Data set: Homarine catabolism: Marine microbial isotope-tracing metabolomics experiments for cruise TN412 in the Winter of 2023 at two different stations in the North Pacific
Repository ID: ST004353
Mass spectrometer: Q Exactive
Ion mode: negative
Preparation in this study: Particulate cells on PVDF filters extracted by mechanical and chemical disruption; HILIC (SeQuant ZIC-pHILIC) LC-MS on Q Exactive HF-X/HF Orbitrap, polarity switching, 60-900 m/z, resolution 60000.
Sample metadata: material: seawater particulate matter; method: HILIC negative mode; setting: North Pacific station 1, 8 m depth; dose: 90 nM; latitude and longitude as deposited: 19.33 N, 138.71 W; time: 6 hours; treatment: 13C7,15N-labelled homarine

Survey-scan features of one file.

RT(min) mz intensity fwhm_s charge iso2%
13.54 159.029 5.5e4 15 - -
13.54 114.019 3.4e4 7 - -
13.54 124.010 3.2e4 10 - -
13.56 89.023 1.6e5 11 - -
13.56 78.918 4.0e4 26 - -
13.59 145.013 1.4e5 9 - -
13.59 61.036 7.1e4 6 - -
13.59 339.905 2.6e4 23 - -
13.61 101.023 9.1e4 31 - -
13.62 177.040 2.1e5 10 - -
13.62 61.017 8.0e4 22 - -
13.64 61.003 7.1e4 17 - -
13.64 123.901 3.9e4 17 - -
13.64 138.940 3.8e4 62 - -
13.66 98.024 7.4e4 13 - -
13.66 406.903 5.1e4 39 - -
13.67 161.008 3.1e4 7 - -
13.70 294.904 5.5e4 94 - -
13.70 157.011 3.9e4 17 - -
13.72 314.886 3.4e4 29 - -
13.72 254.919 3.4e4 9 - -
13.72 132.029 2.8e4 11 - -
13.75 61.036 6.6e4 8 - -
13.77 166.957 9.0e4 121 - -
13.77 272.019 3.7e4 17 - -
13.77 118.926 3.0e4 18 - -
13.77 178.903 2.9e4 11 - -
13.77 135.970 2.5e4 10 - -
13.78 222.915 1.7e5 115 - -
13.80 114.935 3.3e4 8 - -
13.80 124.012 2.7e4 19 - -
13.84 61.017 1.0e5 6 - -
13.84 312.011 4.0e4 36 - -
13.84 152.034 3.5e4 21 - -
13.84 109.941 3.2e4 11 - -
13.86 86.024 3.8e4 10 - -
13.88 182.931 2.9e4 8 - -
13.88 118.008 2.8e4 13 - -
13.91 131.034 1.0e5 9 - -
13.91 310.878 3.6e4 12 - -
13.94 168.050 2.5e4 8 - -
13.95 103.003 2.5e5 10 - -
13.95 228.932 1.4e5 112 - -
13.95 161.045 3.6e4 15 - -
13.95 93.000 2.2e4 6 - -
13.97 179.055 2.0e5 10 - -
13.97 95.024 3.0e4 11 - -
13.99 138.940 5.1e4 19 - -
13.99 206.046 5.0e4 124 - -
13.99 254.919 3.2e4 11 - -
13.99 112.998 2.6e4 7 - -
13.99 136.891 2.4e4 12 - -
14.00 163.024 2.8e4 9 - -
14.02 137.940 1.2e5 87 - -
14.03 61.036 6.3e4 6 - -
14.05 115.003 1.2e5 12 - -
14.05 137.027 9.4e4 8 - -
14.05 86.024 3.8e4 6 - -
14.05 78.958 3.3e4 17 - -
14.07 74.993 9.1e4 76 - -
14.07 224.930 3.3e4 11 - -
14.07 135.970 2.7e4 9 - -
14.08 107.035 1.6e5 4 - -
14.08 83.024 1.4e5 6 - -
14.08 109.040 1.2e5 6 - -
14.08 132.056 1.0e5 8 - -
14.08 91.029 9.5e4 10 - -
14.08 61.027 8.0e4 25 - -
14.08 138.019 7.1e4 14 - -
14.08 92.024 6.0e4 15 - -
14.08 74.023 4.0e4 15 - -
14.08 256.891 3.7e4 12 - -
14.08 118.941 2.6e4 6 - -
14.10 71.013 5.7e4 17 - -
14.10 250.948 5.1e4 91 - -
14.10 284.268 3.1e4 14 - -
14.10 124.014 2.1e4 8 - -
14.13 118.008 3.6e4 10 - -
14.14 162.959 2.2e5 118 - -
14.14 80.011 7.0e4 80 - -
14.14 99.044 3.1e4 6 - -
14.14 228.070 2.7e4 7 - -
14.14 168.049 2.5e4 16 - -
14.16 93.017 3.0e4 8 - -
14.17 181.014 4.5e4 12 - -
14.21 78.918 4.4e4 18 - -
14.21 182.931 4.2e4 8 - -
14.21 246.930 3.3e4 26 - -
14.22 235.121 4.1e4 48 - -
14.24 289.033 1.1e5 18 - -
14.24 61.036 6.1e4 13 - -
14.24 211.280 3.7e4 19 - -
14.24 314.886 3.2e4 13 - -
14.26 180.958 6.1e4 76 - -
14.26 175.024 3.5e4 12 - -
14.26 226.931 3.5e4 9 - -
14.27 86.023 3.1e4 10 - -
14.27 239.140 2.9e4 7 - -
14.29 131.034 3.7e4 13 - -
14.29 101.980 2.3e4 6 - -
14.30 141.001 9.5e4 20 - -
14.32 117.928 1.2e5 96 - -
14.32 184.937 6.7e4 13 - -
14.32 310.878 4.2e4 34 - -
14.32 118.926 4.0e4 16 - -
14.32 339.904 3.1e4 7 - -
14.32 136.891 2.4e4 10 - -
14.33 148.112 4.7e4 50 - -
14.33 120.971 3.7e4 33 - -
14.35 204.913 9.9e4 99 - -
14.35 61.027 6.8e4 20 - -
14.35 132.056 4.7e4 7 - -
14.35 123.901 3.7e4 28 - -
14.37 61.002 1.1e5 7 - -
14.37 138.940 3.8e4 37 - -
14.37 115.003 3.2e4 22 - -
14.38 188.939 1.4e5 115 - -
14.38 254.919 4.4e4 47 - -
14.38 172.916 2.8e4 22 - -
14.41 122.967 1.8e5 125 - -
14.41 116.959 5.2e4 36 - -
14.43 178.902 4.1e4 23 - -
14.44 138.910 3.0e4 11 - -
14.46 61.017 7.6e4 16 - -
14.46 61.027 5.5e4 12 - -
14.46 78.958 3.7e4 12 - -
14.49 328.879 5.3e4 59 - -
14.50 394.851 2.9e4 7 - -
14.54 157.011 4.3e4 8 - -
14.54 199.170 3.8e4 17 - -
14.54 272.019 2.9e4 35 - -
14.54 124.016 2.8e4 20 - -
14.55 95.975 3.9e4 22 - -
14.55 196.935 3.1e4 7 - -
14.62 178.934 3.7e4 19 - -
14.63 172.970 4.9e4 70 - -
14.65 120.971 4.6e4 21 - -
14.65 167.057 4.5e4 84 - -
14.65 121.051 3.3e4 16 - -
14.65 148.051 2.3e4 8 - -
14.66 91.029 8.9e4 25 - -
14.66 154.959 3.8e4 41 - -
14.66 81.045 3.6e4 18 - -
14.68 157.123 1.5e5 38 - -
14.69 109.040 1.1e5 19 - -
14.69 262.907 8.8e4 66 - -
14.69 61.027 7.3e4 19 - -
14.69 132.056 6.3e4 12 - -
14.69 120.056 4.6e4 21 - -
14.69 82.029 4.4e4 12 - -
14.71 211.280 3.6e4 26 - -
14.71 87.019 2.7e4 16 - -
14.71 135.970 2.5e4 5 - -
14.73 244.906 6.1e4 112 - -
14.73 93.000 3.5e4 12 - -
14.73 170.996 3.3e4 10 - -
14.73 116.079 2.4e4 4 - -
14.74 129.055 5.8e4 12 - -
14.74 118.008 4.7e4 35 - -
14.74 256.236 4.1e4 16 - -
14.74 256.891 3.5e4 34 - -
14.74 78.918 3.4e4 28 - -
14.76 143.107 1.6e5 218 - -
14.76 83.024 1.5e5 18 - -
14.76 149.008 1.3e5 14 - -
14.76 107.035 1.3e5 8 - -
14.76 154.947 4.2e4 22 - -
14.76 99.019 3.2e4 15 - -
14.76 182.931 3.2e4 13 - -
14.76 196.935 3.1e4 5 - -
14.77 99.925 6.2e4 55 - -
14.77 310.878 3.4e4 10 - -
14.79 68.013 6.0e4 13 - -
14.79 140.965 5.8e4 27 - -
14.79 92.024 4.8e4 30 - -
14.79 146.024 4.6e4 22 - -
14.79 246.930 3.7e4 28 - -
14.79 95.024 3.6e4 10 - -
14.79 178.902 3.2e4 9 - -
14.79 148.051 3.0e4 10 - -
14.80 94.992 2.4e5 91 - -
14.80 74.993 8.8e4 33 - -
14.80 151.039 5.6e4 20 - -
14.80 94.037 2.4e4 7 - -
14.82 156.942 2.3e5 125 - -
14.82 132.056 9.6e4 7 - -
14.82 223.046 8.9e4 8 - -
14.82 65.013 8.3e4 34 - -
14.82 145.051 6.5e4 13 - -
14.82 112.984 5.2e4 26 - -
14.82 118.040 3.3e4 9 - -
14.82 82.040 3.2e4 11 - -
14.83 228.070 3.5e4 29 - -
14.83 167.057 3.2e4 5 - -
14.85 123.973 2.3e4 8 - -
14.87 284.268 4.2e4 14 - -
14.87 212.874 3.2e4 38 - -
14.87 88.003 2.7e4 6 - -
14.90 61.002 1.8e5 7 - -
14.91 114.933 5.5e4 11 - -
